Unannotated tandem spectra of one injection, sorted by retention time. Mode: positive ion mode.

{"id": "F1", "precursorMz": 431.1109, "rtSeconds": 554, "ions": {"116.969": 18, "134.979": 3, "152.990": 2, "195.036": 74, "237.083": 100, "431.109": 11}}

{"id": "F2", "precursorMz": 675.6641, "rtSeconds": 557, "ions": {"281.284": 4, "360.351": 44, "638.578": 6, "640.623": 100, "641.692": 10, "641.721": 4, "641.926": 3, "641.976": 2, "642.066": 10, "642.112": 3, "642.283": 19, "642.479": 16, "642.670": 12, "642.860": 3, "642.885": 4, "658.636": 7, "675.658": 10}}

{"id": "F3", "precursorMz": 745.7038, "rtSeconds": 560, "ions": {"70.068": 1, "88.076": 28, "184.072": 1, "437.375": 1, "604.543": 3, "663.522": 2, "685.667": 1, "712.560": 1, "745.706": 100}}

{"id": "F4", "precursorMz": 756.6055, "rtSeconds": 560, "ions": {"100.113": 1, "184.072": 2, "337.240": 21, "355.251": 4, "397.291": 1, "416.306": 1, "523.473": 1, "524.475": 2, "525.472": 2, "551.514": 1, "696.584": 35, "697.471": 1, "714.591": 1, "721.610": 1, "754.160": 1, "756.607": 100}}

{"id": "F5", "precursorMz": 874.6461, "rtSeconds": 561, "ions": {"195.036": 2, "217.018": 48, "680.620": 96, "857.728": 2, "874.651": 100}}

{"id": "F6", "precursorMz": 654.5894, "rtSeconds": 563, "ions": {"147.116": 2, "161.133": 2, "269.210": 5, "369.351": 100, "581.244": 2, "619.599": 6, "636.600": 32, "637.307": 5, "637.556": 15, "654.585": 33}}

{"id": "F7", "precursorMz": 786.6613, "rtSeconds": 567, "ions": {"184.074": 100, "313.277": 4, "465.405": 6, "487.379": 18, "489.389": 7, "513.391": 7, "547.475": 12, "549.496": 15, "575.503": 68, "577.531": 3, "599.503": 4, "601.507": 11, "603.536": 64, "726.566": 6, "751.623": 4, "751.664": 4, "769.638": 12, "784.147": 5}}

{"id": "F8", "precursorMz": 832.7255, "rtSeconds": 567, "ions": {"59.064": 3, "184.072": 8, "519.439": 3, "521.457": 100, "523.468": 17, "533.420": 6, "535.420": 3, "545.455": 3, "547.459": 4, "549.483": 37, "573.484": 23, "575.501": 49, "576.504": 3, "577.519": 34, "601.518": 62, "603.532": 36, "649.502": 7, "689.591": 3, "772.576": 3, "773.513": 3, "797.675": 3, "815.672": 35}}

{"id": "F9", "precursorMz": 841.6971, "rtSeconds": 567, "ions": {"59.063": 3, "184.072": 1, "217.018": 5, "520.443": 1, "521.446": 1, "549.484": 1, "550.486": 3, "551.496": 1, "552.504": 3, "567.489": 1, "585.444": 1, "647.556": 11, "647.618": 2, "776.537": 1, "781.459": 1, "781.551": 1, "783.571": 2, "806.724": 4, "824.731": 4, "824.771": 1, "838.978": 1, "841.693": 100}}

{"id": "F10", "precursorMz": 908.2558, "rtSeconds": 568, "ions": {"59.062": 3, "221.081": 3, "337.274": 6, "355.076": 9, "402.983": 3, "429.072": 9, "429.103": 3, "430.079": 8, "431.083": 9, "573.483": 16, "597.487": 66, "599.505": 34, "621.487": 7, "625.489": 4, "649.534": 11, "728.428": 3, "891.249": 5, "891.672": 18, "891.707": 6, "893.735": 12, "905.358": 3, "908.267": 100}}

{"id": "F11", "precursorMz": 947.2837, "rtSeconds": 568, "ions": {"59.062": 6, "341.302": 19, "342.311": 5, "359.312": 26, "360.315": 24, "429.256": 8, "484.397": 10, "556.291": 10, "569.519": 7, "570.330": 7, "571.336": 52, "572.329": 23, "572.370": 9, "599.457": 5, "626.467": 7, "628.453": 7, "753.672": 6, "782.599": 8, "885.524": 9, "912.638": 7, "930.601": 9, "947.289": 100}}

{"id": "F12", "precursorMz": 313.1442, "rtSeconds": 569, "ions": {"59.064": 7, "65.039": 4, "91.056": 97, "105.029": 6, "121.027": 4, "149.023": 100, "205.085": 42, "231.032": 3, "239.076": 5, "267.095": 15, "268.276": 6, "269.034": 8, "285.116": 9, "295.095": 25, "296.188": 4, "296.242": 16, "313.146": 17}}

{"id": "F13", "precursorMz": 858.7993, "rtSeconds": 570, "ions": {"59.063": 2, "184.072": 5, "195.034": 5, "311.258": 2, "313.276": 2, "339.292": 2, "545.452": 3, "547.471": 100, "549.485": 47, "559.432": 3, "573.486": 4, "575.499": 30, "587.458": 4, "599.502": 23, "601.520": 17, "603.539": 9, "613.483": 3, "627.536": 11, "763.501": 5, "793.552": 3, "823.680": 3, "841.688": 32}}

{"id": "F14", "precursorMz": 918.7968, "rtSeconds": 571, "ions": {"59.062": 3, "339.294": 3, "527.493": 2, "575.498": 3, "589.477": 3, "599.500": 4, "601.518": 81, "603.533": 50, "618.508": 4, "619.489": 2, "619.513": 5, "619.538": 3, "621.545": 5, "823.487": 4, "858.536": 3, "865.758": 2, "883.769": 100, "901.702": 3, "901.728": 4, "901.754": 2, "901.781": 3, "901.814": 4}}

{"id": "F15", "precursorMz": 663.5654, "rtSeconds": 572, "ions": {"135.117": 1, "147.119": 1, "149.133": 1, "161.134": 2, "175.149": 1, "179.143": 1, "189.161": 1, "203.182": 1, "243.210": 1, "277.217": 3, "293.207": 1, "294.208": 3, "295.227": 8, "369.353": 26, "369.394": 1, "383.137": 1, "439.241": 1, "495.264": 8, "551.320": 6, "607.365": 1, "607.396": 5, "663.557": 100}}

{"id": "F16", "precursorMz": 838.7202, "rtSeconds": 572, "ions": {"311.238": 7, "493.425": 100, "517.419": 12, "519.443": 25, "539.409": 13, "541.419": 7, "543.445": 5, "547.474": 6, "551.503": 15, "565.481": 52, "567.440": 10, "573.491": 8, "575.511": 6, "595.470": 8, "597.481": 9, "599.502": 21, "601.516": 9, "621.485": 6, "623.501": 17, "649.518": 13, "761.501": 8, "821.668": 37}}

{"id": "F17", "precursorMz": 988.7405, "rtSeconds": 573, "ions": {"643.465": 5, "643.502": 7, "669.490": 15, "793.619": 9, "794.636": 100, "821.461": 5, "893.514": 11, "907.517": 22, "907.565": 4, "921.532": 5, "923.541": 5, "923.629": 5, "925.521": 12, "925.559": 9, "953.552": 6, "953.586": 5, "953.618": 10, "953.785": 11, "971.616": 6, "971.721": 10, "971.799": 11, "971.856": 6}}

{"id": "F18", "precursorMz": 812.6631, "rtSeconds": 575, "ions": {"163.149": 1, "184.073": 6, "197.082": 11, "237.112": 2, "263.127": 1, "467.416": 1, "513.379": 1, "523.464": 1, "539.414": 2, "545.453": 1, "549.480": 3, "551.496": 1, "573.490": 1, "575.500": 1, "577.529": 1, "580.555": 1, "581.520": 1, "601.514": 3, "627.531": 4, "777.624": 2, "795.630": 14, "812.652": 100}}

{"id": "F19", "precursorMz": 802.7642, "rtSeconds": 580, "ions": {"264.268": 20, "481.423": 7, "502.497": 18, "503.407": 24, "505.420": 25, "507.437": 3, "520.507": 5, "522.518": 5, "529.425": 3, "531.443": 4, "545.459": 5, "547.466": 6, "549.480": 3, "559.469": 3, "573.489": 12, "575.507": 6, "578.523": 4, "579.521": 6, "601.517": 89, "603.529": 7, "784.752": 100, "785.662": 8}}

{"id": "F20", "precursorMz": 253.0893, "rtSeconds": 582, "ions": {"59.063": 43, "88.938": 3, "114.953": 3, "116.968": 77, "134.978": 7, "152.990": 3, "195.036": 100, "253.090": 11}}

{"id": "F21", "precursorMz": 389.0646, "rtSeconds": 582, "ions": {"116.968": 27, "134.978": 4, "195.036": 100, "371.053": 19, "389.065": 7}}

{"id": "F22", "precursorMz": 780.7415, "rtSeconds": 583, "ions": {"100.113": 14, "184.073": 49, "475.327": 24, "479.401": 21, "480.423": 14, "481.424": 32, "483.436": 31, "506.424": 18, "507.439": 32, "508.436": 33, "509.454": 33, "535.460": 21, "537.485": 14, "576.507": 40, "577.491": 20, "577.521": 25, "597.486": 45, "720.589": 18, "721.469": 59, "745.627": 100, "763.630": 29, "763.680": 15}}

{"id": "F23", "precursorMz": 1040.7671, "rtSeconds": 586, "ions": {"143.084": 1, "195.033": 2, "253.100": 2, "385.281": 1, "695.498": 22, "845.632": 2, "845.664": 3, "846.665": 38, "848.667": 3, "867.692": 1, "897.693": 3, "980.645": 2, "987.742": 5, "987.775": 2, "987.809": 1, "1005.745": 1, "1005.776": 2, "1022.899": 3, "1023.710": 3, "1023.746": 2, "1023.772": 2, "1040.769": 100}}

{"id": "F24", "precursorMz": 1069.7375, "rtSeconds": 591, "ions": {"116.968": 5, "184.074": 3, "195.037": 88, "647.486": 3, "647.514": 4, "724.538": 2, "833.657": 2, "874.694": 6, "875.704": 16, "923.719": 2, "949.739": 2, "1009.655": 2, "1069.740": 100}}

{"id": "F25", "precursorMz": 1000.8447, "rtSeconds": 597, "ions": {"100.113": 16, "195.039": 2, "285.167": 8, "341.191": 2, "623.511": 8, "625.461": 100, "649.513": 3, "649.541": 2, "672.515": 3, "806.567": 5}}

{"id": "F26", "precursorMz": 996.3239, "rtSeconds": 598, "ions": {"116.969": 2, "195.036": 44, "196.040": 4, "207.033": 2, "221.084": 9, "222.086": 3, "223.081": 2, "281.051": 2, "282.049": 1, "295.106": 5, "296.105": 3, "297.104": 2, "369.120": 6, "370.120": 3, "371.125": 3, "444.149": 1, "649.495": 1, "650.520": 5, "674.527": 2, "979.281": 1, "979.765": 2, "996.325": 100}}

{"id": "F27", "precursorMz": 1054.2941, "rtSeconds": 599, "ions": {"184.074": 1, "195.035": 1, "207.030": 1, "221.084": 3, "253.092": 2, "281.052": 6, "295.102": 2, "299.068": 1, "341.013": 2, "355.072": 13, "400.991": 1, "415.037": 1, "429.090": 7, "503.108": 6, "577.150": 1, "799.204": 1, "849.682": 1, "1037.254": 1, "1037.292": 1, "1054.292": 100}}

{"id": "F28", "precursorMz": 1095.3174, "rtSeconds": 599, "ions": {"59.063": 4, "116.968": 6, "195.036": 97, "759.534": 3, "899.679": 5, "900.698": 16, "900.734": 12, "901.711": 33, "901.745": 10, "901.773": 3, "996.709": 2, "999.819": 4, "1029.854": 2, "1029.892": 2, "1035.616": 3, "1035.706": 2, "1059.928": 3, "1076.935": 7, "1095.322": 100}}

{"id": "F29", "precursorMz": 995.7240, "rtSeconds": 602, "ions": {"195.036": 21, "293.226": 2, "311.238": 3, "339.289": 4, "340.294": 2, "647.505": 3, "648.502": 6, "649.518": 56, "650.521": 100, "695.501": 5, "696.504": 12, "978.758": 21}}

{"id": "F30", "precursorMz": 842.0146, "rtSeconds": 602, "ions": {"411.047": 17, "519.434": 26, "523.475": 100, "535.452": 15, "542.531": 23, "549.497": 23, "551.482": 15, "571.467": 31, "573.471": 20, "575.492": 49, "577.525": 57, "578.504": 29, "578.529": 31, "598.614": 24, "602.529": 32, "603.521": 18, "678.668": 17, "743.021": 62, "783.586": 23, "824.692": 19, "824.749": 19, "825.712": 63}}

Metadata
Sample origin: Homo sapiens
Clinical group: bipolar disorder (type I)
Material: fasted plasma
Method: positive mode QTOF
Title: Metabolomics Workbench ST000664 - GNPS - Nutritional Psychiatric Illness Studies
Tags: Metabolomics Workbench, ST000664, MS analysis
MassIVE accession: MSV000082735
